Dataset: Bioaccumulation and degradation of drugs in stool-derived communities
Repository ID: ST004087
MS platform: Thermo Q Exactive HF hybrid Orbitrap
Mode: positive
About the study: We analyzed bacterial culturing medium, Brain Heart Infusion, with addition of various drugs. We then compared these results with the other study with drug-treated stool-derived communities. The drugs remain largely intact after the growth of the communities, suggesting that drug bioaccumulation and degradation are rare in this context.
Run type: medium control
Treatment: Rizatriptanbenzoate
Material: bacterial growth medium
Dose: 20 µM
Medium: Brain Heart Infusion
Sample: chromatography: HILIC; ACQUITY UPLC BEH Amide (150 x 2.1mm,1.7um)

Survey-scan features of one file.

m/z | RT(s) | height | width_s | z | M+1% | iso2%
300.1668 | 160 | 6.7e5 | 2 | - | - | -
147.0764 | 160 | 6.6e5 | 4 | - | - | -
114.0665 | 160 | 6.3e5 | 5 | - | - | -
177.0887 | 160 | 5.8e5 | 2 | - | - | -
547.2516 | 160 | 5.7e5 | 2 | - | - | -
315.1553 | 160 | 5.4e5 | 3 | - | - | -
265.0587 | 160 | 5.3e5 | 2 | - | - | -
435.2453 | 160 | 4.9e5 | 4 | - | - | -
318.1298 | 160 | 4.7e5 | 2 | - | - | -
107.0611 | 160 | 4.4e5 | 2 | - | - | -
513.3397 | 160 | 4.1e5 | 2 | - | - | -
658.3933 | 160 | 3.8e5 | 2 | - | - | -
81.0175 | 160 | 3.4e5 | 7 | - | - | -
472.2769 | 160 | 3.3e5 | 6 | - | - | -
75.0384 | 160 | 3.3e5 | 2 | - | - | -
331.1978 | 160 | 4.3e6 | 2 | 1 | 19 | -
130.0865 | 160 | 3.3e6 | 3 | - | - | -
343.1979 | 160 | 2.5e6 | 12 | - | - | -
133.0740 | 160 | 1.8e6 | 2 | - | - | -
128.0708 | 160 | 1.2e6 | 9 | - | - | -
852.4983 | 160 | 9.6e5 | 2 | - | - | -
342.2139 | 160 | 9.3e5 | 2 | - | - | -
445.2302 | 160 | 8.2e5 | 3 | - | - | -
254.1863 | 160 | 8.1e5 | 2 | - | - | -
215.1026 | 160 | 6.9e5 | 4 | - | - | -
131.0816 | 160 | 6.5e5 | 2 | - | - | -
433.2295 | 160 | 6.4e5 | 2 | - | - | -
350.1747 | 160 | 6.2e5 | 2 | - | - | -
500.2717 | 160 | 5.3e5 | 4 | - | - | -
255.1454 | 160 | 5.1e5 | 2 | - | - | -
110.0604 | 160 | 4.0e5 | 4 | - | - | -
421.2292 | 160 | 3.9e5 | 3 | - | - | -
517.2984 | 160 | 3.7e5 | 2 | - | - | -
300.1557 | 160 | 3.6e5 | 8 | - | - | -
518.2826 | 160 | 3.3e5 | 6 | - | - | -
198.0875 | 160 | 4.7e6 | 2 | - | - | -
359.2655 | 160 | 4.4e6 | 3 | 1 | 20 | -
619.3279 | 160 | 2.4e6 | 4 | 1 | 33 | -
264.1015 | 160 | 2.2e6 | 2 | - | - | -
366.1638 | 160 | 1.8e6 | 2 | 1 | 17 | -
401.2036 | 160 | 1.6e6 | 2 | - | - | -
458.2613 | 160 | 1.5e6 | 3 | - | - | -
374.1383 | 160 | 1.4e6 | 2 | - | - | -
400.2192 | 160 | 1.2e6 | 6 | - | - | -
91.0524 | 160 | 1.2e6 | 2 | - | - | -
488.2718 | 160 | 1.2e6 | 3 | - | - | -
266.1864 | 160 | 1.1e6 | 2 | - | - | -
531.2779 | 160 | 1.0e6 | 2 | - | - | -
590.3024 | 160 | 9.1e5 | 1 | - | - | -
464.2147 | 160 | 8.4e5 | 2 | 1 | 41 | -
475.2525 | 160 | 8.4e5 | 2 | - | - | -
254.1115 | 160 | 6.1e5 | 2 | - | - | -
407.2657 | 160 | 5.9e5 | 4 | - | - | -
235.1190 | 160 | 5.8e5 | 12 | - | - | -
412.2195 | 160 | 5.7e5 | 2 | - | - | -
812.4518 | 160 | 5.5e5 | 3 | - | - | -
773.4308 | 160 | 5.0e5 | 2 | - | - | -
129.0548 | 160 | 4.9e5 | 3 | - | - | -
615.3363 | 160 | 4.8e5 | 4 | - | - | -
69.8116 | 160 | 4.4e5 | 2 | - | - | -
269.1247 | 160 | 4.3e5 | 2 | - | - | -
111.0444 | 160 | 4.3e5 | 3 | - | - | -
61.7816 | 160 | 3.9e5 | 4 | - | - | -
444.3182 | 160 | 3.7e5 | 5 | - | - | -
540.2304 | 160 | 3.6e5 | 2 | - | - | -
293.1610 | 160 | 3.6e5 | 2 | - | - | -
244.1294 | 161 | 4.6e6 | 4 | 1 | 14 | -
373.2812 | 161 | 3.5e6 | 4 | 1 | 20 | -
527.2466 | 161 | 2.9e6 | 2 | 1 | 23 | -
281.1133 | 161 | 2.7e6 | 3 | - | - | -
279.1011 | 161 | 2.5e6 | 2 | - | - | -
562.2544 | 161 | 2.0e6 | 2 | 1 | 21 | -
277.1397 | 161 | 1.8e6 | 5 | - | - | -
465.2824 | 161 | 1.7e6 | 2 | - | - | -
262.1286 | 161 | 1.6e6 | 4 | - | - | -
230.1138 | 161 | 1.3e6 | 2 | - | - | -
527.2818 | 161 | 1.2e6 | 4 | - | - | -
195.1129 | 161 | 9.8e5 | 2 | - | - | -
164.0919 | 161 | 8.7e5 | 4 | - | - | -
314.1712 | 161 | 7.8e5 | 4 | - | - | -
340.1494 | 161 | 7.3e5 | 6 | - | - | -
275.1240 | 161 | 7.3e5 | 2 | - | - | -
242.1138 | 161 | 5.7e5 | 3 | - | - | -
412.1830 | 161 | 5.5e5 | 2 | - | - | -
388.2079 | 161 | 5.4e5 | 5 | - | - | -
498.3405 | 161 | 5.0e5 | 2 | - | - | -
591.3369 | 161 | 3.8e5 | 2 | - | - | -
306.1661 | 161 | 4.1e6 | 3 | 1 | 13 | -
157.0609 | 161 | 1.9e6 | 2 | - | - | -
233.1498 | 161 | 1.7e6 | 3 | - | - | -
546.2774 | 161 | 1.5e6 | 2 | 1 | 26 | -
388.1354 | 161 | 9.8e5 | 2 | - | - | -
589.3197 | 161 | 9.5e5 | 3 | - | - | -
325.1492 | 161 | 9.4e5 | 2 | - | - | -
499.2882 | 161 | 7.5e5 | 2 | - | - | -
370.2087 | 161 | 6.5e5 | 3 | - | - | -
339.1651 | 161 | 5.7e5 | 5 | - | - | -
411.2237 | 161 | 4.4e5 | 2 | - | - | -
280.2021 | 162 | 1.6e6 | 3 | - | - | -
268.1270 | 162 | 1.5e6 | 4 | - | - | -
276.1378 | 162 | 9.6e5 | 2 | - | - | -
382.2450 | 162 | 8.6e5 | 2 | - | - | -
133.0609 | 162 | 8.5e5 | 3 | - | - | -
491.2832 | 162 | 7.7e5 | 2 | - | - | -
61.5356 | 162 | 4.8e5 | 3 | - | - | -
425.2510 | 162 | 4.6e5 | 4 | - | - | -
245.0968 | 162 | 4.3e5 | 3 | - | - | -
61.5365 | 162 | 3.4e5 | 3 | - | - | -
497.2722 | 162 | 4.5e6 | 2 | 1 | 22 | -
528.2305 | 162 | 2.8e6 | 2 | 1 | 27 | -
423.1981 | 162 | 2.2e6 | 3 | - | - | -
118.0614 | 162 | 1.8e6 | 2 | - | - | -
374.2034 | 162 | 1.8e6 | 2 | - | - | -
271.1291 | 162 | 1.6e6 | 2 | - | - | -
462.2565 | 162 | 8.8e5 | 2 | - | - | -
67.2895 | 162 | 8.7e5 | 2 | - | - | -
565.2627 | 162 | 7.8e5 | 3 | - | - | -
385.2084 | 162 | 7.3e5 | 4 | - | - | -
492.2668 | 162 | 7.1e5 | 2 | - | - | -
199.1079 | 162 | 6.6e5 | 2 | - | - | -
459.2449 | 162 | 6.4e5 | 3 | - | - | -
563.3040 | 162 | 6.1e5 | 2 | - | - | -
67.2906 | 162 | 6.1e5 | 2 | - | - | -
212.1031 | 162 | 5.9e5 | 8 | - | - | -
236.1758 | 162 | 4.4e5 | 2 | - | - | -
509.2442 | 162 | 4.3e5 | 2 | - | - | -
459.1860 | 162 | 4.2e5 | 2 | - | - | -
210.0433 | 162 | 4.2e5 | 4 | - | - | -
148.0605 | 162 | 3.7e5 | 2 | - | - | -
337.1997 | 162 | 3.4e5 | 2 | - | - | -
114.0552 | 162 | 3.3e5 | 11 | - | - | -
83.0608 | 162 | 2.5e6 | 2 | - | - | -
214.1187 | 162 | 2.5e6 | 2 | - | - | -
375.1877 | 162 | 2.0e6 | 3 | - | - | -
244.1657 | 162 | 8.8e5 | 2 | - | - | -
472.2398 | 162 | 8.6e5 | 5 | - | - | -
671.3514 | 162 | 7.7e5 | 2 | 1 | 43 | -
418.2297 | 162 | 7.5e5 | 4 | - | - | -
460.2406 | 162 | 7.3e5 | 3 | - | - | -
530.2953 | 162 | 6.7e5 | 2 | - | - | -
508.2397 | 162 | 6.7e5 | 2 | - | - | -
206.1024 | 162 | 6.3e5 | 3 | - | - | -
270.1579 | 162 | 5.7e5 | 4 | - | - | -
251.1142 | 162 | 5.2e5 | 2 | - | - | -
338.1467 | 162 | 5.2e5 | 2 | - | - | -
130.0633 | 162 | 5.1e5 | 2 | - | - | -
336.1791 | 162 | 4.8e5 | 2 | - | - | -
448.2404 | 162 | 4.7e5 | 4 | - | - | -
485.2725 | 162 | 4.5e5 | 5 | - | - | -
273.1447 | 162 | 4.5e5 | 8 | - | - | -
367.1980 | 162 | 3.9e5 | 2 | - | - | -
372.1880 | 162 | 3.8e5 | 3 | - | - | -
690.3672 | 162 | 3.6e5 | 2 | - | - | -
540.3180 | 162 | 3.4e5 | 5 | - | - | -
330.1665 | 162 | 3.3e5 | 2 | - | - | -
456.3183 | 163 | 2.4e6 | 4 | 1 | 23 | -
278.1168 | 163 | 2.0e6 | 2 | - | - | -
84.0448 | 163 | 1.8e6 | 2 | - | - | -
333.1768 | 163 | 1.8e6 | 5 | - | - | -
646.3410 | 163 | 1.3e6 | 2 | - | - | -
373.2561 | 163 | 1.2e6 | 2 | - | - | -
121.0627 | 163 | 1.1e6 | 2 | - | - | -
665.3142 | 163 | 1.1e6 | 2 | - | - | -
391.2348 | 163 | 1.1e6 | 8 | - | - | -
377.2035 | 163 | 1.0e6 | 5 | - | - | -
635.2843 | 163 | 9.7e5 | 4 | 1 | 50 | -
419.2140 | 163 | 9.4e5 | 3 | - | - | -
415.2192 | 163 | 9.2e5 | 4 | - | - | -
529.2983 | 163 | 8.8e5 | 3 | - | - | -
391.2191 | 163 | 8.8e5 | 2 | - | - | -
775.3979 | 163 | 8.5e5 | 2 | - | - | -
419.2430 | 163 | 8.2e5 | 3 | - | - | -
360.1876 | 163 | 8.2e5 | 2 | - | - | -
506.2346 | 163 | 7.0e5 | 3 | - | - | -
606.2982 | 163 | 6.2e5 | 2 | - | - | -
474.2564 | 163 | 6.2e5 | 11 | - | - | -
451.2648 | 163 | 5.7e5 | 6 | - | - | -
305.1539 | 163 | 5.6e5 | 4 | - | - | -
143.0817 | 163 | 5.5e5 | 2 | - | - | -
577.3346 | 163 | 5.2e5 | 2 | 2 | 45 | -
572.3053 | 163 | 5.2e5 | 2 | - | - | -
582.2879 | 163 | 5.1e5 | 1 | - | - | -
503.2831 | 163 | 5.0e5 | 2 | - | - | -
399.2239 | 163 | 4.5e5 | 3 | - | - | -
337.1497 | 163 | 4.3e5 | 3 | - | - | -
98.0604 | 163 | 3.9e5 | 4 | - | - | -
286.1762 | 163 | 3.8e5 | 5 | - | - | -
70.0352 | 163 | 3.6e5 | 2 | - | - | -
466.2276 | 163 | 3.8e6 | 3 | 1 | 23 | -
348.1769 | 163 | 3.6e6 | 4 | 1 | 15 | -
184.0718 | 163 | 3.0e6 | 2 | - | - | -
311.1238 | 163 | 1.4e6 | 2 | - | - | -
368.2300 | 163 | 1.3e6 | 2 | - | - | -
288.1557 | 163 | 1.1e6 | 3 | - | - | -
545.2363 | 163 | 1.1e6 | 3 | - | - | -
513.3400 | 163 | 1.0e6 | 3 | - | - | -
879.4570 | 163 | 9.3e5 | 2 | 1 | 49 | -
892.4463 | 163 | 6.0e5 | 2 | 2 | 116 | -
432.2458 | 163 | 5.9e5 | 5 | - | - | -
125.0711 | 163 | 5.3e5 | 17 | - | - | -
259.1409 | 163 | 4.7e5 | 2 | - | - | -
393.1787 | 163 | 4.0e5 | 2 | - | - | -
278.1239 | 163 | 3.8e5 | 4 | - | - | -
111.0598 | 163 | 3.6e5 | 2 | - | - | -
210.1239 | 163 | 3.6e5 | 3 | - | - | -
381.1871 | 164 | 1.7e6 | 3 | - | - | -
95.0607 | 164 | 1.6e6 | 3 | - | - | -
361.2084 | 164 | 1.2e6 | 10 | - | - | -
337.1608 | 164 | 1.1e6 | 3 | - | - | -
296.1244 | 164 | 8.5e5 | 2 | - | - | -
421.2559 | 164 | 7.9e5 | 2 | - | - | -
297.1083 | 164 | 7.8e5 | 2 | - | - | -
158.1177 | 164 | 7.4e5 | 18 | - | - | -
260.1244 | 164 | 7.1e5 | 3 | - | - | -
835.4169 | 164 | 6.7e5 | 2 | - | - | -
272.1243 | 164 | 5.9e5 | 2 | - | - | -
432.2174 | 164 | 3.8e5 | 2 | - | - | -
461.2245 | 164 | 3.6e5 | 3 | - | - | -
566.2613 | 164 | 3.3e5 | 3 | - | - | -
304.1505 | 164 | 4.1e6 | 3 | - | - | -
244.6472 | 164 | 2.7e6 | 2 | 2 | 24 | -
571.3088 | 164 | 2.1e6 | 2 | 1 | 29 | -
134.0813 | 164 | 1.8e6 | 2 | - | - | -
662.3261 | 164 | 1.8e6 | 3 | 1 | 38 | -
488.2881 | 164 | 1.8e6 | 2 | 1 | 26 | -
301.1507 | 164 | 1.7e6 | 3 | - | - | -
162.0762 | 164 | 1.4e6 | 3 | - | - | -
422.2134 | 164 | 1.3e6 | 4 | - | - | -
868.4053 | 164 | 1.3e6 | 2 | 1 | 33 | -
359.1926 | 164 | 1.3e6 | 3 | - | - | -
458.2248 | 164 | 1.2e6 | 3 | - | - | -
282.1816 | 164 | 8.3e5 | 2 | - | - | -
471.2564 | 164 | 7.8e5 | 4 | - | - | -
409.2192 | 164 | 6.7e5 | 2 | - | - | -
609.2292 | 164 | 6.7e5 | 2 | - | - | -
274.1515 | 164 | 6.4e5 | 4 | - | - | -
413.2031 | 164 | 6.4e5 | 2 | - | - | -
472.2041 | 164 | 5.3e5 | 2 | - | - | -
188.0919 | 164 | 5.1e5 | 2 | - | - | -
438.2355 | 164 | 4.7e5 | 2 | - | - | -
225.1235 | 164 | 3.7e5 | 3 | - | - | -
430.2299 | 164 | 4.7e6 | 3 | 1 | 22 | -
390.1871 | 164 | 3.8e6 | 2 | 1 | 16 | -
376.1717 | 164 | 3.0e6 | 5 | 1 | 16 | -
110.0715 | 164 | 2.7e6 | 2 | - | - | -
320.1817 | 164 | 2.7e6 | 2 | - | - | -
528.2665 | 164 | 2.0e6 | 4 | 1 | 30 | -
450.2562 | 164 | 1.8e6 | 3 | - | - | -
362.1923 | 164 | 1.7e6 | 4 | - | - | -
345.1766 | 164 | 1.4e6 | 2 | - | - | -
516.2666 | 164 | 1.2e6 | 2 | - | - | -
559.3279 | 164 | 1.1e6 | 4 | - | - | -
284.1969 | 164 | 9.5e5 | 2 | - | - | -
338.1351 | 164 | 9.2e5 | 2 | - | - | -
387.1512 | 164 | 9.0e5 | 2 | - | - | -
430.3026 | 164 | 6.6e5 | 10 | - | - | -
193.1316 | 164 | 6.0e5 | 4 | - | - | -
239.1140 | 164 | 6.0e5 | 5 | - | - | -
354.2136 | 164 | 5.5e5 | 2 | - | - | -
234.1239 | 164 | 5.0e5 | 2 | - | - | -
269.1245 | 164 | 4.6e5 | 4 | - | - | -
608.2965 | 164 | 4.4e5 | 2 | - | - | -
382.1611 | 164 | 4.4e5 | 4 | - | - | -
280.1672 | 164 | 4.4e5 | 3 | - | - | -
91.8047 | 164 | 3.7e5 | 2 | - | - | -
266.1864 | 165 | 4.5e6 | 3 | 1 | 16 | -
357.1771 | 165 | 4.0e6 | 2 | 1 | 15 | -
91.5521 | 165 | 2.5e6 | 2 | - | - | -
157.0973 | 165 | 1.8e6 | 2 | - | - | -
212.1758 | 165 | 1.8e6 | 3 | - | - | -
91.5540 | 165 | 1.8e6 | 2 | - | - | -
251.1505 | 165 | 1.5e6 | 2 | - | - | -
129.1024 | 165 | 1.2e6 | 2 | - | - | -
284.1219 | 165 | 9.1e5 | 2 | - | - | -
386.2034 | 165 | 8.7e5 | 3 | - | - | -
393.2500 | 165 | 7.8e5 | 2 | - | - | -
224.1130 | 165 | 5.9e5 | 3 | - | - | -
166.0609 | 165 | 5.3e5 | 2 | - | - | -
91.8030 | 165 | 4.8e5 | 2 | - | - | -
424.1929 | 165 | 4.5e5 | 2 | - | - | -
354.0790 | 165 | 4.3e5 | 2 | - | - | -
223.1555 | 165 | 4.1e5 | 2 | - | - | -
406.1822 | 165 | 4.0e5 | 2 | - | - | -
567.2751 | 165 | 3.9e5 | 2 | - | - | -
288.1667 | 165 | 3.8e5 | 4 | - | - | -
373.1358 | 165 | 3.7e5 | 2 | - | - | -
559.2364 | 165 | 3.5e5 | 2 | - | - | -
310.1399 | 165 | 2.5e6 | 2 | - | - | -
595.3206 | 165 | 1.7e6 | 2 | 1 | 44 | -
478.2301 | 165 | 1.4e6 | 2 | - | - | -
316.1505 | 165 | 1.2e6 | 3 | - | - | -
275.1352 | 165 | 1.1e6 | 2 | - | - | -
375.2391 | 165 | 1.1e6 | 2 | - | - | -
64.7019 | 165 | 8.8e5 | 2 | - | - | -
295.2493 | 165 | 8.5e5 | 2 | - | - | -
218.1136 | 165 | 8.5e5 | 4 | - | - | -
515.2830 | 165 | 8.0e5 | 6 | - | - | -
474.3287 | 165 | 7.4e5 | 2 | - | - | -
227.1392 | 165 | 6.3e5 | 3 | - | - | -
322.1433 | 165 | 6.0e5 | 3 | - | - | -
388.1955 | 165 | 5.0e5 | 3 | - | - | -
496.7621 | 165 | 4.6e5 | 2 | - | - | -
242.1248 | 165 | 4.5e5 | 2 | - | - | -
240.1708 | 165 | 4.5e5 | 2 | - | - | -
64.7030 | 165 | 4.2e5 | 2 | - | - | -
144.0656 | 165 | 4.1e5 | 15 | - | - | -
490.2512 | 165 | 4.0e5 | 6 | - | - | -
145.5788 | 165 | 3.7e5 | 2 | - | - | -
359.2654 | 166 | 4.5e6 | 4 | - | - | -
573.3146 | 166 | 2.8e6 | 2 | 1 | 25 | -
231.1107 | 166 | 2.1e6 | 2 | - | - | -
263.1141 | 166 | 1.5e6 | 2 | - | - | -
543.2773 | 166 | 1.5e6 | 2 | - | - | -
416.2869 | 166 | 1.4e6 | 5 | 1 | 31 | -
659.3360 | 166 | 1.2e6 | 2 | - | - | -
562.2722 | 166 | 1.2e6 | 2 | - | - | -
328.1980 | 166 | 1.0e6 | 2 | - | - | -
179.1285 | 166 | 8.3e5 | 5 | - | - | -
265.1297 | 166 | 6.8e5 | 2 | - | - | -
279.1453 | 166 | 6.7e5 | 2 | - | - | -
326.1347 | 166 | 6.5e5 | 2 | - | - | -
458.3090 | 166 | 5.9e5 | 8 | - | - | -
661.2871 | 166 | 5.4e5 | 2 | - | - | -
761.3830 | 166 | 5.3e5 | 2 | - | - | -
674.2991 | 166 | 5.1e5 | 2 | - | - | -
502.3230 | 166 | 5.0e5 | 5 | - | - | -
363.1873 | 166 | 4.7e5 | 3 | - | - | -
447.2087 | 166 | 4.7e5 | 3 | - | - | -
592.3086 | 166 | 4.0e5 | 2 | - | - | -
319.7155 | 166 | 4.0e5 | 3 | - | - | -
302.1457 | 166 | 3.4e5 | 2 | - | - | -
374.6887 | 166 | 4.4e6 | 2 | - | - | -
336.2282 | 166 | 3.9e6 | 2 | 1 | 19 | -
142.0976 | 166 | 3.6e6 | 2 | - | - | -
345.2498 | 166 | 2.7e6 | 2 | - | - | -
360.1501 | 166 | 2.4e6 | 2 | - | - | -
357.2498 | 166 | 2.2e6 | 4 | 1 | 17 | -
422.2496 | 166 | 1.7e6 | 3 | - | - | -
557.3660 | 166 | 1.6e6 | 3 | 1 | 30 | -
687.3332 | 166 | 1.5e6 | 3 | 2 | 74 | -
385.2560 | 166 | 8.9e5 | 6 | - | - | -
438.2540 | 166 | 7.9e5 | 2 | - | - | -
718.3615 | 166 | 6.3e5 | 2 | - | - | -
638.4234 | 166 | 5.5e5 | 7 | - | - | -
647.3250 | 166 | 4.8e5 | 2 | - | - | -
557.2930 | 166 | 4.7e5 | 4 | - | - | -
484.2667 | 166 | 4.6e5 | 3 | - | - | -
274.1764 | 166 | 4.5e5 | 3 | - | - | -
654.8622 | 166 | 3.7e5 | 3 | - | - | -
601.3191 | 166 | 3.5e5 | 2 | - | - | -
149.0267 | 166 | 4.4e6 | 2 | - | - | -
368.2297 | 166 | 2.9e6 | 2 | - | - | -
253.0933 | 166 | 2.4e6 | 2 | - | - | -
233.1497 | 166 | 2.2e6 | 2 | - | - | -
188.0351 | 166 | 1.6e6 | 2 | - | - | -
304.1615 | 166 | 1.5e6 | 2 | - | - | -
357.1883 | 166 | 1.5e6 | 2 | - | - | -
653.3618 | 166 | 1.4e6 | 2 | - | - | -
446.2245 | 166 | 1.3e6 | 2 | - | - | -
287.1172 | 166 | 1.3e6 | 2 | - | - | -
170.1653 | 166 | 1.0e6 | 2 | - | - | -
334.1438 | 166 | 8.2e5 | 3 | - | - | -
499.2588 | 166 | 7.9e5 | 2 | - | - | -
254.6477 | 166 | 6.8e5 | 2 | - | - | -
454.1936 | 166 | 6.3e5 | 3 | - | - | -
74.0242 | 166 | 6.1e5 | 2 | - | - | -
167.0527 | 166 | 5.5e5 | 2 | - | - | -
371.1928 | 166 | 4.5e5 | 3 | - | - | -
248.1131 | 166 | 3.9e5 | 3 | - | - | -
364.1615 | 167 | 2.0e6 | 3 | - | - | -
383.2039 | 167 | 1.9e6 | 2 | - | - | -
722.3180 | 167 | 1.4e6 | 3 | 1 | 43 | -
361.1982 | 167 | 1.2e6 | 3 | - | - | -
303.1455 | 167 | 9.7e5 | 2 | - | - | -
180.0866 | 167 | 8.5e5 | 3 | - | - | -
408.1978 | 167 | 7.9e5 | 5 | - | - | -
327.1662 | 167 | 7.8e5 | 6 | - | - | -
432.2086 | 167 | 7.7e5 | 5 | - | - | -
174.1036 | 167 | 4.8e5 | 2 | - | - | -
340.1979 | 167 | 3.5e6 | 3 | 1 | 21 | -
231.0976 | 167 | 1.9e6 | 2 | - | - | -
274.0920 | 167 | 1.9e6 | 4 | - | - | -
502.2508 | 167 | 1.4e6 | 2 | - | - | -
265.0849 | 167 | 1.1e6 | 3 | - | - | -
693.2494 | 167 | 9.4e5 | 2 | - | - | -
423.2601 | 167 | 9.1e5 | 3 | - | - | -
623.3155 | 167 | 8.3e5 | 2 | - | - | -
409.1818 | 167 | 6.8e5 | 2 | - | - | -
502.2162 | 167 | 5.9e5 | 2 | - | - | -
523.2257 | 167 | 4.8e5 | 2 | - | - | -
184.0733 | 168 | 3.5e6 | 2 | - | - | -
389.2031 | 168 | 3.0e6 | 2 | - | - | -
656.3803 | 168 | 2.8e6 | 3 | 1 | 41 | -
263.1063 | 168 | 2.8e6 | 3 | - | - | -
519.2298 | 168 | 2.1e6 | 3 | 1 | 25 | -
125.0001 | 168 | 2.1e6 | 2 | - | - | -
259.2749 | 168 | 1.5e6 | 2 | - | - | -
328.6939 | 168 | 1.5e6 | 3 | 2 | 52 | -
256.9534 | 168 | 1.5e6 | 2 | - | - | -
198.1237 | 168 | 1.4e6 | 3 | - | - | -
